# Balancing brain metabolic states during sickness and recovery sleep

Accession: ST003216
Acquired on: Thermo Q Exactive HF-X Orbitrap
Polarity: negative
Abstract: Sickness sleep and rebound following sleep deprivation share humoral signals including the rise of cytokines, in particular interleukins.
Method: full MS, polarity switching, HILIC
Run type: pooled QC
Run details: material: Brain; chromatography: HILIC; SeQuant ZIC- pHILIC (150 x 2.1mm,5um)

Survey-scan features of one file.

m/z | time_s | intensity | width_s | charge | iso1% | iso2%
147.0297 | 372 | 1.1e6 | 7 | - | - | -
107.0362 | 372 | 4.1e5 | 8 | - | - | -
135.0311 | 373 | 2.0e6 | 5 | - | - | -
96.9695 | 375 | 1.8e6 | 5 | - | - | -
84.0090 | 375 | 1.1e6 | 6 | - | - | -
85.0294 | 375 | 1.1e6 | 6 | - | - | -
76.9700 | 375 | 7.4e5 | 48 | - | - | -
289.0553 | 376 | 2.9e5 | 15 | - | - | -
171.1389 | 378 | 1.8e6 | 274 | - | - | -
95.9800 | 378 | 1.0e6 | 27 | - | - | -
478.1611 | 378 | 9.0e5 | 14 | 1 | 17 | -
535.1542 | 378 | 4.6e5 | 10 | 1 | 32 | -
254.0152 | 378 | 4.5e5 | 35 | - | - | -
66.7692 | 378 | 3.3e5 | 12 | - | - | -
143.1076 | 379 | 3.4e6 | 50 | - | - | -
135.0311 | 379 | 2.7e6 | 7 | 1 | 6 | -
147.0297 | 379 | 1.3e6 | 8 | - | - | -
268.0707 | 379 | 4.6e5 | 12 | - | - | -
449.0243 | 379 | 4.2e5 | 14 | - | - | -
152.0294 | 379 | 3.0e5 | 17 | - | - | -
121.0293 | 381 | 4.3e6 | 23 | - | - | -
101.0607 | 381 | 4.3e6 | 18 | - | - | -
96.9695 | 381 | 1.9e6 | 6 | - | - | -
87.0087 | 381 | 8.3e5 | 11 | - | - | -
207.1025 | 381 | 3.1e5 | 330 | - | - | -
174.9565 | 382 | 8.9e5 | 10 | - | - | -
391.0646 | 382 | 6.2e5 | 26 | 1 | 16 | -
148.0436 | 382 | 6.2e5 | 5 | 1 | 12 | -
96.9773 | 383 | 7.3e5 | 105 | - | - | -
93.0345 | 384 | 4.2e6 | 53 | - | - | -
154.0575 | 384 | 2.3e6 | 5 | - | - | -
173.0090 | 384 | 1.9e6 | 24 | - | - | -
95.9801 | 384 | 9.7e5 | 6 | - | - | -
163.0611 | 384 | 9.3e5 | 5 | - | - | -
93.0013 | 384 | 9.2e5 | 35 | - | - | -
350.1091 | 385 | 3.4e5 | 27 | - | - | -
147.0298 | 387 | 1.6e6 | 8 | - | - | -
170.9968 | 387 | 1.0e6 | 49 | - | - | -
123.0215 | 387 | 6.4e5 | 58 | - | - | -
172.9577 | 387 | 5.9e5 | 51 | - | - | -
123.9019 | 388 | 3.3e5 | 21 | - | - | -
129.0920 | 389 | 2.4e6 | 8 | - | - | -
152.9957 | 389 | 1.0e6 | 24 | - | - | -
390.1341 | 389 | 8.6e5 | 8 | 1 | 16 | -
78.9590 | 390 | 5.7e5 | 9 | - | - | -
138.0196 | 391 | 3.4e6 | 12 | - | - | -
148.0437 | 391 | 2.5e6 | 14 | 1 | 6 | 5
73.0295 | 391 | 2.0e6 | 8 | - | - | -
163.0612 | 391 | 1.8e6 | 10 | 1 | 6 | -
147.0298 | 391 | 1.7e6 | 7 | - | - | -
76.9700 | 391 | 9.1e5 | 30 | - | - | -
115.0400 | 391 | 8.6e5 | 6 | - | - | -
154.0575 | 392 | 4.6e6 | 8 | - | - | -
208.9345 | 392 | 6.9e5 | 6 | - | - | -
105.0192 | 392 | 4.6e5 | 40 | - | - | -
226.0124 | 392 | 3.3e5 | 7 | - | - | -
135.0298 | 394 | 3.1e6 | 8 | - | - | -
208.9858 | 394 | 1.7e6 | 7 | - | - | -
84.0090 | 394 | 1.3e6 | 25 | - | - | -
95.9801 | 394 | 1.0e6 | 15 | - | - | -
102.0560 | 394 | 7.7e5 | 12 | - | - | -
101.0607 | 396 | 4.2e6 | 43 | - | - | -
89.0244 | 396 | 1.5e6 | 5 | - | - | -
152.9957 | 396 | 9.5e5 | 9 | - | - | -
138.0195 | 397 | 3.4e6 | 28 | - | - | -
73.0294 | 397 | 2.0e6 | 29 | - | - | -
196.0648 | 397 | 1.1e6 | 7 | - | - | -
372.9705 | 397 | 9.1e5 | 78 | 1 | 10 | -
78.9590 | 397 | 5.2e5 | 8 | - | - | -
226.0123 | 397 | 4.0e5 | 5 | - | - | -
174.9565 | 398 | 1.1e6 | 9 | - | - | -
115.0399 | 398 | 8.4e5 | 16 | - | - | -
121.0294 | 399 | 4.4e6 | 16 | - | - | -
135.0298 | 399 | 3.9e6 | 5 | - | - | -
222.0982 | 399 | 6.2e5 | 12 | 1 | 10 | -
173.0566 | 399 | 5.1e5 | 11 | - | - | -
258.0748 | 400 | 6.5e5 | 12 | - | - | -
121.0293 | 404 | 4.3e6 | 16 | - | - | -
142.9984 | 404 | 8.9e5 | 27 | - | - | -
95.9801 | 405 | 9.6e5 | 32 | - | - | -
489.2387 | 405 | 3.7e5 | 10 | 1 | 22 | -
165.0192 | 406 | 1.7e6 | 28 | 1 | 9 | -
96.9771 | 406 | 7.8e5 | 11 | - | - | -
147.0298 | 408 | 2.3e6 | 15 | - | - | -
84.0090 | 408 | 1.4e6 | 11 | 1 | 4 | -
187.0974 | 408 | 1.3e6 | 9 | 1 | 9 | -
142.9984 | 408 | 1.1e6 | 7 | - | - | -
143.1075 | 409 | 3.1e6 | 14 | - | - | -
92.9279 | 409 | 1.0e6 | 5 | - | - | -
111.0086 | 410 | 1.1e6 | 38 | - | - | -
203.0825 | 411 | 3.1e6 | 10 | 1 | 12 | 5
174.9565 | 411 | 1.3e6 | 14 | - | - | -
242.0781 | 413 | 1.5e6 | 10 | 1 | 12 | -
278.0547 | 413 | 1.2e6 | 10 | 1 | 10 | 35
76.9699 | 413 | 7.9e5 | 6 | - | - | -
189.0039 | 413 | 7.3e5 | 33 | - | - | -
78.9590 | 413 | 5.1e5 | 12 | - | - | -
147.0297 | 414 | 2.4e6 | 6 | - | - | -
96.9771 | 414 | 6.9e5 | 6 | - | - | -
316.9806 | 415 | 4.9e5 | 11 | - | - | -
256.0592 | 416 | 1.8e6 | 18 | 1 | 10 | -
239.0034 | 416 | 8.7e5 | 10 | - | - | -
78.9590 | 416 | 5.9e5 | 17 | - | - | -
334.9913 | 416 | 3.3e5 | 11 | - | - | -
196.0647 | 417 | 2.7e6 | 21 | 1 | 7 | 6
92.9279 | 417 | 1.4e6 | 9 | - | - | -
96.9618 | 417 | 4.0e5 | 17 | - | - | -
94.9902 | 417 | 3.9e5 | 19 | - | - | -
153.0304 | 417 | 3.5e5 | 11 | - | - | -
243.0620 | 418 | 2.7e6 | 10 | 1 | 10 | -
312.9081 | 418 | 8.2e5 | 28 | - | - | -
212.0233 | 418 | 4.8e5 | 7 | - | - | -
329.9223 | 418 | 3.0e5 | 19 | - | - | -
147.0297 | 419 | 3.0e6 | 10 | - | - | -
142.9984 | 419 | 1.6e6 | 8 | - | - | -
209.0301 | 419 | 9.5e5 | 25 | - | - | -
189.0403 | 419 | 8.5e5 | 8 | - | - | -
99.0086 | 419 | 8.3e5 | 17 | - | - | -
286.9118 | 419 | 8.3e5 | 23 | - | - | -
258.0561 | 419 | 6.8e5 | 17 | - | - | -
178.0542 | 419 | 6.0e5 | 28 | - | - | -
209.9340 | 419 | 5.7e5 | 24 | - | - | -
247.0603 | 419 | 4.5e5 | 29 | - | - | -
96.9678 | 419 | 4.2e5 | 12 | - | - | -
98.9737 | 419 | 4.2e5 | 11 | - | - | -
198.9542 | 419 | 4.1e5 | 65 | - | - | -
258.0748 | 419 | 3.8e5 | 12 | - | - | -
181.0287 | 420 | 2.2e6 | 7 | - | - | -
248.0540 | 420 | 2.0e6 | 28 | - | - | -
87.0087 | 420 | 1.7e6 | 40 | - | - | -
330.9187 | 420 | 9.9e5 | 24 | 1 | 23 | 47
258.9208 | 420 | 7.9e5 | 21 | - | - | -
211.0393 | 420 | 3.7e5 | 9 | - | - | -
314.9052 | 420 | 3.7e5 | 27 | - | - | -
288.9087 | 420 | 3.5e5 | 26 | - | - | -
276.9314 | 420 | 3.3e5 | 26 | - | - | -
196.0648 | 422 | 2.6e6 | 14 | - | - | -
197.8078 | 423 | 1.3e6 | 5 | - | - | -
134.8945 | 423 | 1.3e6 | 23 | - | - | -
94.9250 | 423 | 9.6e5 | 24 | - | - | -
195.8107 | 423 | 9.3e5 | 6 | - | - | -
132.8677 | 423 | 5.1e5 | 33 | - | - | -
136.8915 | 423 | 4.4e5 | 24 | - | - | -
188.0927 | 423 | 3.8e5 | 38 | - | - | -
107.0362 | 423 | 3.4e5 | 5 | - | - | -
116.0716 | 424 | 3.7e6 | 5 | - | - | -
210.9315 | 424 | 2.1e6 | 24 | - | - | -
111.0086 | 424 | 1.4e6 | 14 | - | - | -
70.9460 | 424 | 1.0e6 | 11 | - | - | -
232.9245 | 424 | 5.8e5 | 18 | - | - | -
132.9542 | 424 | 4.3e5 | 11 | - | - | -
132.0301 | 424 | 4.2e5 | 10 | - | - | -
108.9018 | 424 | 3.1e5 | 21 | - | - | -
294.9931 | 425 | 1.3e6 | 28 | 1 | 7 | -
215.0327 | 425 | 1.3e6 | 23 | 1 | 7 | 37
145.0141 | 425 | 1.2e6 | 27 | 1 | 6 | -
130.9571 | 425 | 1.1e6 | 12 | - | - | -
269.0545 | 425 | 9.4e5 | 8 | 1 | 9 | 31
72.9430 | 425 | 8.2e5 | 12 | - | - | -
228.0093 | 425 | 4.6e5 | 26 | - | - | -
293.9970 | 425 | 3.3e5 | 28 | - | - | -
142.9984 | 426 | 1.7e6 | 10 | 1 | 6 | -
252.0658 | 426 | 1.6e6 | 8 | 1 | 9 | 4
226.0123 | 426 | 1.5e6 | 25 | - | - | -
134.8945 | 426 | 1.2e6 | 6 | - | - | -
70.9460 | 426 | 1.0e6 | 3 | - | - | -
117.0192 | 426 | 8.5e5 | 127 | - | - | -
76.9700 | 426 | 7.3e5 | 6 | - | - | -
192.0876 | 426 | 5.7e5 | 6 | - | - | -
185.0221 | 426 | 4.2e5 | 10 | - | - | -
134.8647 | 426 | 3.1e5 | 32 | - | - | -
189.0348 | 426 | 3.0e5 | 9 | - | - | -
115.0763 | 427 | 4.2e6 | 8 | - | - | -
121.0294 | 427 | 3.9e6 | 11 | - | - | -
147.0298 | 427 | 3.6e6 | 7 | - | - | -
143.1076 | 427 | 3.0e6 | 5 | - | - | -
165.0405 | 427 | 9.6e5 | 78 | - | - | -
187.0377 | 427 | 9.1e5 | 8 | - | - | -
99.0087 | 427 | 8.2e5 | 43 | - | - | -
112.9878 | 427 | 6.7e5 | 33 | - | - | -
242.0799 | 427 | 4.5e5 | 8 | - | - | -
151.0610 | 428 | 7.4e5 | 5 | - | - | -
166.9935 | 431 | 1.2e6 | 51 | 1 | 5 | -
138.0195 | 432 | 3.6e6 | 15 | - | - | -
333.0954 | 432 | 7.0e5 | 10 | 1 | 13 | -
156.9459 | 433 | 4.9e5 | 47 | - | - | -
151.0610 | 434 | 1.5e6 | 8 | 1 | 5 | -
85.0294 | 434 | 1.1e6 | 20 | - | - | -
172.9577 | 434 | 9.3e5 | 8 | - | - | -
121.0293 | 435 | 4.2e6 | 12 | - | - | -
143.1076 | 435 | 3.2e6 | 14 | - | - | -
73.0294 | 435 | 2.0e6 | 29 | - | - | -
89.0244 | 435 | 1.7e6 | 37 | 1 | 4 | -
112.0515 | 435 | 1.1e6 | 63 | - | - | -
101.0243 | 435 | 9.7e5 | 50 | - | - | -
152.9957 | 435 | 8.2e5 | 8 | - | - | -
115.0763 | 436 | 4.6e6 | 21 | - | - | -
287.0519 | 436 | 1.5e6 | 9 | 1 | 10 | -
111.0198 | 436 | 1.0e6 | 8 | - | - | -
96.9773 | 436 | 8.2e5 | 37 | - | - | -
